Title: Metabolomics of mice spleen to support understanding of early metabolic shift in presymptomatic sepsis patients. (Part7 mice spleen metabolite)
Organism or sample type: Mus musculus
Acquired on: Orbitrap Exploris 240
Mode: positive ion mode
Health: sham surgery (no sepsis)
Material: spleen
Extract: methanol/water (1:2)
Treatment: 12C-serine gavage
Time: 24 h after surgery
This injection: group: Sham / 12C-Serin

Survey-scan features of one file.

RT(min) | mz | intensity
8.94 | 371.101 | 3.9e5
8.94 | 167.055 | 3.3e5
8.94 | 298.082 | 3.1e5
8.94 | 299.079 | 2.0e5
8.94 | 299.062 | 2.0e5
8.94 | 366.865 | 1.1e5
8.95 | 810.601 | 1.8e5
8.96 | 330.210 | 2.0e5
8.96 | 335.165 | 1.1e5
8.97 | 317.115 | 5.1e5
8.97 | 181.050 | 4.1e5
8.97 | 579.293 | 2.5e5
8.97 | 310.201 | 2.4e5
8.97 | 88.112 | 1.5e5
8.97 | 250.178 | 1.4e5
8.98 | 233.211 | 5.6e5
8.98 | 359.291 | 3.6e5
8.98 | 207.174 | 2.0e5
8.99 | 332.331 | 3.0e5
8.99 | 217.068 | 1.2e5
8.99 | 258.279 | 1.1e5
9.00 | 277.237 | 3.0e5
9.00 | 217.143 | 2.8e5
9.00 | 228.232 | 1.1e5
9.00 | 128.107 | 1.1e5
9.01 | 399.235 | 6.5e5
9.01 | 359.243 | 3.1e5
9.01 | 659.481 | 2.1e5
9.01 | 263.889 | 1.3e5
9.03 | 285.242 | 8.4e5
9.03 | 293.209 | 2.0e5
9.03 | 253.143 | 1.3e5
9.03 | 115.075 | 1.1e5
9.04 | 371.315 | 1.6e5
9.04 | 398.241 | 1.2e5
9.04 | 209.190 | 1.1e5
9.06 | 275.222 | 6.8e5
9.06 | 292.285 | 6.7e5
9.06 | 355.215 | 4.7e5
9.06 | 415.247 | 2.9e5
9.06 | 316.321 | 2.7e5
9.06 | 233.190 | 2.4e5
9.06 | 183.174 | 2.1e5
9.06 | 399.179 | 1.8e5
9.06 | 120.102 | 1.1e5
9.06 | 282.883 | 1.1e5
9.07 | 275.258 | 6.6e5
9.07 | 406.297 | 3.5e5
9.07 | 131.070 | 1.7e5
9.07 | 128.107 | 1.2e5
9.07 | 565.354 | 1.1e5
9.08 | 719.492 | 8.9e5
9.08 | 392.281 | 7.0e5
9.08 | 357.245 | 4.3e5
9.08 | 375.255 | 3.7e5
9.08 | 727.477 | 2.3e5
9.08 | 659.983 | 2.0e5
9.08 | 394.316 | 1.7e5
9.08 | 117.091 | 1.3e5
9.08 | 322.952 | 1.2e5
9.08 | 239.200 | 1.2e5
9.09 | 397.236 | 5.9e5
9.09 | 203.086 | 2.8e5
9.09 | 411.252 | 2.1e5
9.09 | 396.240 | 1.8e5
9.09 | 405.301 | 1.5e5
9.09 | 422.348 | 1.4e5
9.09 | 689.492 | 1.3e5
9.09 | 410.292 | 1.2e5
9.10 | 321.166 | 7.5e5
9.10 | 251.185 | 1.4e5
9.10 | 565.567 | 1.3e5
9.10 | 225.132 | 1.1e5
9.11 | 297.082 | 2.6e5
9.11 | 746.455 | 1.9e5
9.12 | 200.201 | 1.2e6
9.12 | 592.128 | 2.4e5
9.12 | 228.232 | 1.1e5
9.13 | 416.367 | 4.0e5
9.15 | 115.039 | 1.3e5
9.15 | 660.487 | 1.2e5
9.16 | 247.227 | 8.8e5
9.16 | 87.077 | 1.9e5
9.16 | 788.147 | 1.1e5
9.18 | 423.241 | 6.1e5
9.18 | 445.223 | 2.0e5
9.18 | 572.437 | 1.5e5
9.18 | 616.463 | 1.4e5
9.19 | 421.223 | 1.3e6
9.19 | 416.268 | 1.1e6
9.19 | 459.179 | 9.1e5
9.19 | 319.284 | 8.5e5
9.19 | 326.378 | 3.8e5
9.19 | 467.205 | 2.8e5
9.19 | 484.384 | 2.5e5
9.19 | 213.185 | 1.7e5
9.19 | 683.294 | 1.6e5
9.19 | 458.181 | 1.6e5
9.19 | 341.266 | 1.3e5
9.19 | 350.327 | 1.3e5
9.19 | 237.221 | 1.3e5
9.19 | 463.136 | 1.3e5
9.19 | 667.981 | 1.1e5
9.20 | 291.253 | 1.2e6
9.20 | 308.279 | 6.0e5
9.20 | 427.267 | 5.4e5
9.20 | 746.509 | 3.3e5
9.20 | 387.274 | 2.3e5
9.20 | 528.411 | 2.0e5
9.20 | 834.157 | 1.8e5
9.20 | 361.327 | 1.3e5
9.20 | 333.300 | 1.1e5
9.20 | 313.236 | 1.1e5
9.21 | 335.279 | 6.1e5
9.21 | 352.306 | 5.4e5
9.21 | 396.332 | 4.3e5
9.22 | 787.982 | 3.0e5
9.22 | 834.214 | 2.3e5
9.22 | 746.403 | 2.0e5
9.22 | 699.266 | 1.1e5
9.23 | 709.437 | 1.6e5
9.23 | 214.217 | 1.5e5
9.23 | 438.378 | 1.3e5
9.24 | 746.773 | 2.7e5
9.24 | 787.926 | 2.5e5
9.24 | 834.333 | 2.3e5
9.24 | 645.466 | 1.5e5
9.24 | 300.290 | 1.5e5
9.24 | 226.217 | 1.5e5
9.24 | 267.195 | 1.2e5
9.25 | 109.101 | 4.0e5
9.25 | 415.210 | 3.5e5
9.25 | 787.764 | 3.2e5
9.25 | 372.347 | 2.9e5
9.25 | 709.335 | 2.5e5
9.25 | 81.070 | 2.1e5
9.25 | 408.296 | 2.0e5
9.26 | 579.404 | 5.1e5
9.26 | 318.244 | 5.0e5
9.26 | 301.218 | 4.2e5
9.26 | 709.236 | 4.1e5
9.26 | 746.561 | 3.9e5
9.26 | 95.085 | 3.7e5
9.26 | 323.200 | 3.6e5
9.26 | 637.469 | 3.5e5
9.26 | 201.185 | 3.1e5
9.26 | 306.264 | 3.1e5
9.26 | 746.669 | 2.9e5
9.26 | 834.275 | 2.6e5
9.26 | 468.308 | 2.6e5
9.26 | 337.216 | 2.0e5
9.26 | 394.329 | 1.9e5
9.26 | 215.201 | 1.9e5
9.26 | 332.262 | 1.8e5
9.26 | 85.101 | 1.8e5
9.26 | 375.146 | 1.6e5
9.26 | 315.234 | 1.5e5
9.26 | 300.202 | 1.1e5
9.27 | 465.249 | 1.2e6
9.27 | 487.231 | 1.1e6
9.27 | 363.311 | 8.0e5
9.27 | 503.205 | 4.0e5
9.27 | 385.293 | 3.6e5
9.27 | 310.238 | 3.0e5
9.27 | 746.458 | 2.2e5
9.27 | 746.613 | 2.1e5
9.27 | 394.352 | 1.8e5
9.27 | 115.038 | 1.5e5
9.27 | 200.173 | 1.2e5
9.29 | 268.227 | 1.2e6
9.29 | 191.179 | 8.6e5
9.29 | 233.190 | 3.2e5
9.29 | 655.512 | 1.8e5
9.29 | 710.381 | 1.1e5
9.31 | 373.306 | 7.4e5
9.32 | 788.037 | 2.8e5
9.34 | 407.337 | 2.1e5
9.34 | 214.217 | 1.6e5
9.34 | 438.379 | 1.2e5
9.34 | 282.883 | 1.0e5
9.35 | 429.319 | 5.7e5
9.35 | 531.258 | 4.1e5
9.36 | 387.274 | 4.9e5
9.36 | 288.922 | 1.2e5
9.36 | 623.955 | 1.2e5
9.37 | 376.298 | 1.0e5
9.38 | 407.294 | 2.1e5
9.38 | 391.361 | 2.0e5
9.38 | 421.309 | 1.4e5
9.38 | 513.322 | 1.2e5
9.39 | 253.216 | 2.1e5
9.41 | 399.269 | 1.4e5
9.41 | 130.086 | 1.2e5
9.41 | 128.107 | 1.1e5
9.42 | 405.285 | 7.8e5
9.42 | 390.358 | 6.4e5
9.42 | 398.275 | 5.3e5
9.42 | 271.190 | 4.9e5
9.42 | 473.345 | 2.7e5
9.42 | 615.957 | 1.8e5
